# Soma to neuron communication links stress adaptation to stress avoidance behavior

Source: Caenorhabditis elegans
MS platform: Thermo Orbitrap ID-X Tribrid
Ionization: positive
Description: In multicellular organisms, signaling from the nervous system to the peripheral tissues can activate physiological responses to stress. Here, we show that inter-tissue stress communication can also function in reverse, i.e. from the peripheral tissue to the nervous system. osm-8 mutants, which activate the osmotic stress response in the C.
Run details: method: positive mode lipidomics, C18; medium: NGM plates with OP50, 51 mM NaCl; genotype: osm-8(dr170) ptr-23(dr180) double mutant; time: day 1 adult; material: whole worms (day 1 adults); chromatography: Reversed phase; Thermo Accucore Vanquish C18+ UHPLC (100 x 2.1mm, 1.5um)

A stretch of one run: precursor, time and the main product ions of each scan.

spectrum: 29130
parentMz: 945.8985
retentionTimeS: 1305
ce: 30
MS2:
632.5725 <100>
833.9778 <98>
580.6327 <93>
306.6836 <84>
END

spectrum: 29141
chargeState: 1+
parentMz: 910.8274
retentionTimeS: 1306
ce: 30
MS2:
910.8287 <100>
687.0513 <15>
101.8752 <11>
244.7315 <11>
417.2459 <11>
END

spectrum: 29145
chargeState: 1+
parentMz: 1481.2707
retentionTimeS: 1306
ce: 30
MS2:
589.5187 <100>
617.5432 <89>
173.8989 <76>
1002.8314 <73>
276.0015 <71>
END

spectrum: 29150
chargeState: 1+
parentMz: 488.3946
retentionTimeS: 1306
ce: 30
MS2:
88.1117 <100>
341.2561 <55>
77.0133 <50>
74.0959 <48>
68.8786 <47>
402.0218 <46>
END

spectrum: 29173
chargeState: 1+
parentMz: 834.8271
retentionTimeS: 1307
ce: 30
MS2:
834.8296 <100>
311.2948 <48>
283.2644 <33>
550.5579 <31>
549.4893 <26>
578.5874 <15>
89.0596 <12>
195.2207 <9>
535.4637 <9>
574.4480 <9>
END

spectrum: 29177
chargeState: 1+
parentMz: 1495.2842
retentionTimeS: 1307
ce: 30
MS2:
575.5035 <100>
1210.0099 <92>
589.5236 <79>
304.3447 <76>
154.1658 <73>
1014.0234 <70>
545.6484 <65>
805.2850 <62>
676.5198 <58>
END

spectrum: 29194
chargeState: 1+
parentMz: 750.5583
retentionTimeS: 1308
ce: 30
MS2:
88.1119 <100>
END

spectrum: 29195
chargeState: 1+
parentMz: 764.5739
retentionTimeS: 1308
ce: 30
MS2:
102.1275 <100>
END

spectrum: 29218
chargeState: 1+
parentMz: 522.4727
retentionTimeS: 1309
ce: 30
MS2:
88.1120 <100>
151.7988 <75>
158.8222 <69>
183.1054 <67>
78.3935 <62>
END

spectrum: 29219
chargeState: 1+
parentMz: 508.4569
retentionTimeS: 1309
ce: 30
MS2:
88.1119 <100>
119.0934 <26>
139.8209 <25>
141.8269 <24>
219.7570 <23>
END

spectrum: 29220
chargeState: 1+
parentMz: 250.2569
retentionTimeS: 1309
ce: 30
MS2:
132.1385 <100>
133.1413 <79>
118.1228 <38>
234.1797 <17>
107.8873 <14>
END

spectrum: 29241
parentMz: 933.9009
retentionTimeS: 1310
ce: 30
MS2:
539.1631 <100>
121.9062 <90>
END

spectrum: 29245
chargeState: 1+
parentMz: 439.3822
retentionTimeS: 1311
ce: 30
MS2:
89.0595 <100>
133.0856 <92>
291.3132 <69>
55.0865 <68>
END

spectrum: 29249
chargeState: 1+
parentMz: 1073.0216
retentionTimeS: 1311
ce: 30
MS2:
701.2490 <100>
548.8326 <92>
581.0375 <90>
243.9624 <89>
END

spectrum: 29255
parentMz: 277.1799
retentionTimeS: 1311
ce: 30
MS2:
146.1542 <100>
197.6005 <80>
199.1456 <68>
63.9005 <62>
END

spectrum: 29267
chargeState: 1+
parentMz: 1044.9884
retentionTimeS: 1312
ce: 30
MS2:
113.1142 <100>
855.1326 <100>
129.4082 <98>
238.2204 <94>
END

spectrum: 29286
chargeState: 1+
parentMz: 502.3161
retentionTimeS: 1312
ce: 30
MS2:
88.1119 <100>
90.0083 <20>
266.7022 <19>
152.1464 <18>
END

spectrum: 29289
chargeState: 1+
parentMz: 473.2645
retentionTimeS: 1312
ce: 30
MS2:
59.0603 <100>
175.1946 <45>
92.3215 <42>
102.1278 <39>
203.3610 <37>
59.4923 <37>
103.7317 <37>
173.6592 <36>
315.5833 <35>
87.6338 <33>
63.5523 <33>
END

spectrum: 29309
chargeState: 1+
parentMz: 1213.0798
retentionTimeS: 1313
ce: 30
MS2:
549.4897 <100>
132.1077 <73>
END

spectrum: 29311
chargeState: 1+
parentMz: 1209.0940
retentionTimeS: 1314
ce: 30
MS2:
947.1212 <100>
328.4049 <84>
134.9315 <81>
216.2378 <71>
END

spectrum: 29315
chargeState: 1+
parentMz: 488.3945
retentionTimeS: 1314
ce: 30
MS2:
88.1114 <100>
276.6366 <93>
119.3175 <89>
246.1315 <82>
185.2404 <82>
91.4176 <78>
56.3250 <77>
END

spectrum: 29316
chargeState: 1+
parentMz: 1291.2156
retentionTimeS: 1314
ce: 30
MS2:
1093.7463 <100>
606.8536 <86>
END

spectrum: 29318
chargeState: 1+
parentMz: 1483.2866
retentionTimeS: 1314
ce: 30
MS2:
442.2090 <100>
217.1949 <94>
177.7868 <93>
END

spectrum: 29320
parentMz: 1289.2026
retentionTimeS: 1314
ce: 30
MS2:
652.7067 <100>
335.9396 <91>
END

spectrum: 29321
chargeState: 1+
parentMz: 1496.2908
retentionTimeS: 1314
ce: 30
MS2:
1348.8425 <100>
1334.9067 <90>
288.8669 <90>
605.7938 <87>
END

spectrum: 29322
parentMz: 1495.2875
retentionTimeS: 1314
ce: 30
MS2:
252.7845 <100>
560.9920 <96>
366.2448 <91>
164.1513 <89>
END

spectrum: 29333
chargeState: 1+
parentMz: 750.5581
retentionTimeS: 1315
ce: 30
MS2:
88.1119 <100>
END

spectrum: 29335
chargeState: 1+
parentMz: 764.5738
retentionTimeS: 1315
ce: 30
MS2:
102.1275 <100>
END

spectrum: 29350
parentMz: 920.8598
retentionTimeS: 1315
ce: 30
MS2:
633.5783 <100>
151.0283 <92>
221.3745 <92>
113.3126 <91>
134.7159 <79>
END

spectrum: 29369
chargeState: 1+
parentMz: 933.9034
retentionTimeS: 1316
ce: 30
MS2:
864.9081 <100>
136.6233 <88>
115.5750 <84>
187.7483 <81>
END

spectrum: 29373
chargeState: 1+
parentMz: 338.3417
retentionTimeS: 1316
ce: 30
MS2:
338.3435 <100>
317.9565 <52>
208.2723 <45>
325.6287 <43>
62.0170 <42>
140.4242 <42>
216.4829 <41>
END

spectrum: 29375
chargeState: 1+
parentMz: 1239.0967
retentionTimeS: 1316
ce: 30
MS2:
575.5024 <100>
135.1169 <92>
149.1326 <84>
325.2734 <69>
576.5063 <65>
137.1321 <45>
339.6994 <37>
1222.0354 <33>
546.0436 <33>
175.1479 <31>
133.1011 <28>
END

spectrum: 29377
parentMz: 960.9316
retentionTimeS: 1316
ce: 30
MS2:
647.6124 <100>
467.4534 <98>
345.9423 <97>
459.8267 <96>
871.4106 <95>
END

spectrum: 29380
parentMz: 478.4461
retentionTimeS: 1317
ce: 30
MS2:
88.1119 <100>
END

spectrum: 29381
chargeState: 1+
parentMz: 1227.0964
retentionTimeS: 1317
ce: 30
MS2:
357.7068 <100>
457.0681 <100>
305.6876 <90>
END

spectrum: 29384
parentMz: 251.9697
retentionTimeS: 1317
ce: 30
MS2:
102.1276 <100>
88.1123 <18>
177.1539 <17>
END

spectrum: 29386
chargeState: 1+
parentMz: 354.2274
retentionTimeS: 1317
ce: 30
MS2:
189.6729 <100>
121.5075 <91>
81.4989 <81>
148.2431 <80>
120.6879 <73>
END

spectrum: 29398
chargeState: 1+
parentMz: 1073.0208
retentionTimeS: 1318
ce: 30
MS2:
962.8900 <100>
594.0971 <87>
595.7184 <86>
END

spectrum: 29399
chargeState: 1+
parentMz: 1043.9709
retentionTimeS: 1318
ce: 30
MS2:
730.6870 <100>
615.5198 <70>
721.9639 <69>
967.0671 <64>
616.5320 <59>
361.0902 <58>
109.0025 <56>
END

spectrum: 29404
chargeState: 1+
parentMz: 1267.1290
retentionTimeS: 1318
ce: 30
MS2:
195.2237 <100>
185.9549 <89>
268.9608 <86>
END

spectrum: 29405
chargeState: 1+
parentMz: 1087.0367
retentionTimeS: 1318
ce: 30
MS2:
181.9230 <100>
341.8565 <91>
484.5184 <87>
END

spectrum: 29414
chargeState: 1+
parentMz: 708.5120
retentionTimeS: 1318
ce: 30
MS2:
495.2688 <100>
551.3321 <80>
607.3806 <54>
588.1827 <52>
290.9412 <46>
217.8287 <44>
191.0545 <40>
END

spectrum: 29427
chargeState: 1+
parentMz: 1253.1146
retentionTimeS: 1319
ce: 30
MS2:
589.5195 <100>
149.1331 <45>
152.4123 <34>
END

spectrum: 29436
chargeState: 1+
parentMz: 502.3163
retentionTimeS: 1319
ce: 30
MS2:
88.1116 <100>
183.8985 <15>
72.1391 <15>
75.5175 <15>
106.2394 <15>
446.8246 <14>
END

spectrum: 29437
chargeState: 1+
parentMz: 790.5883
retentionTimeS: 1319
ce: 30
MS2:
184.0730 <100>
133.0860 <95>
89.0595 <74>
128.9569 <43>
END

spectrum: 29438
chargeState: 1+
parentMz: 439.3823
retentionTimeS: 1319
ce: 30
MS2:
114.6823 <100>
110.3484 <88>
53.4169 <88>
58.7202 <88>
369.1591 <87>
111.7703 <87>
204.0344 <86>
256.3350 <81>
163.8975 <79>
END

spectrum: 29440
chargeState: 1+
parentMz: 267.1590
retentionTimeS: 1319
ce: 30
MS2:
221.5122 <100>
54.3109 <93>
140.4623 <92>
140.3198 <88>
END

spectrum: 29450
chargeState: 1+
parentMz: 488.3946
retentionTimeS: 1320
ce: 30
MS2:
228.3119 <100>
102.1271 <95>
122.8495 <89>
170.6641 <87>
183.3044 <79>
END

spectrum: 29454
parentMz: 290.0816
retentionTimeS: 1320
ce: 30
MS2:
187.9776 <100>
205.9880 <86>
169.9674 <51>
248.0328 <38>
246.0200 <34>
END

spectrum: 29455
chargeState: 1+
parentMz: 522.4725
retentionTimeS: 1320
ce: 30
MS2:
88.1120 <100>
102.1275 <87>
81.0749 <56>
74.0641 <54>
147.1933 <45>
END

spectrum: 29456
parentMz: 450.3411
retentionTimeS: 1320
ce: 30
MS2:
60.0807 <100>
88.1118 <69>
326.1216 <47>
96.0594 <43>
84.9599 <42>
END
